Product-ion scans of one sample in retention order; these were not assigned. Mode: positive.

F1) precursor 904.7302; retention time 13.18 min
weak [up to 10%]	158.959 218.920 241.110 241.178 244.157 244.268 244.289 362.926 430.914 495.267 551.341 608.397 609.400 631.424 685.432 904.730
strong [over 10%]	226.951 242.284 243.287 607.385 663.454 664.457

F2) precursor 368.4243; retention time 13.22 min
weak [up to 10%]	85.104 96.925 123.111 156.181 166.964 171.071 184.899 187.206 207.171 208.943 254.135 265.730 272.149 282.280 283.253 286.111 317.146 324.290 325.328 366.028
strong [over 10%]	324.324 368.424

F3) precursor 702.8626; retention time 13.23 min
weak [up to 10%]	83.017 135.137 156.949 157.850 159.968 227.952 230.108 326.880 341.746 364.901 414.991 428.985 525.374 563.502 564.508 566.885 656.168
strong [over 10%]	158.963 226.952 294.939 362.926 430.913

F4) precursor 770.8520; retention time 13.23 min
weak [up to 10%]	108.031 226.025 298.032 460.178 683.669
strong [over 10%]	108.080 109.075 110.072 158.965 180.116 186.967 226.951 294.943 362.925 363.926 398.283 430.912 431.001 498.897 631.561 632.576 686.484

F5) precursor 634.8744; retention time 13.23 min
weak [up to 10%]	140.068 158.988 204.996 210.053 216.917 222.038 229.954 243.940 283.260 294.869 354.332 365.932 385.826 412.912 425.144 569.311
strong [over 10%]	90.978 158.963 226.951 228.951 362.928 430.909

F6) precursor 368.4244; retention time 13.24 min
weak [up to 10%]	91.051 161.129 183.184 203.845 213.117 222.213 230.141 240.041 267.272 272.139 282.197 311.307 325.362 333.847 338.680 340.314 352.218 366.165
strong [over 10%]	324.325 325.330 368.424

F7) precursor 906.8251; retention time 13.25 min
strong [over 10%]	58.023 106.951 124.086 216.918 226.950 242.283 243.285 243.943 247.167 354.906 430.910 498.900 566.890 607.383 608.392 609.400 663.463 664.466 685.432 765.762 770.856 846.766

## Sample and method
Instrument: maXis
Run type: blank
Method: maXis instrument
Study: ref Bacteria Proteobacteria Betaproteobacteria Burkholderiales Alcaligenaceae Achromobacter xylosoxidans VVP203
MassIVE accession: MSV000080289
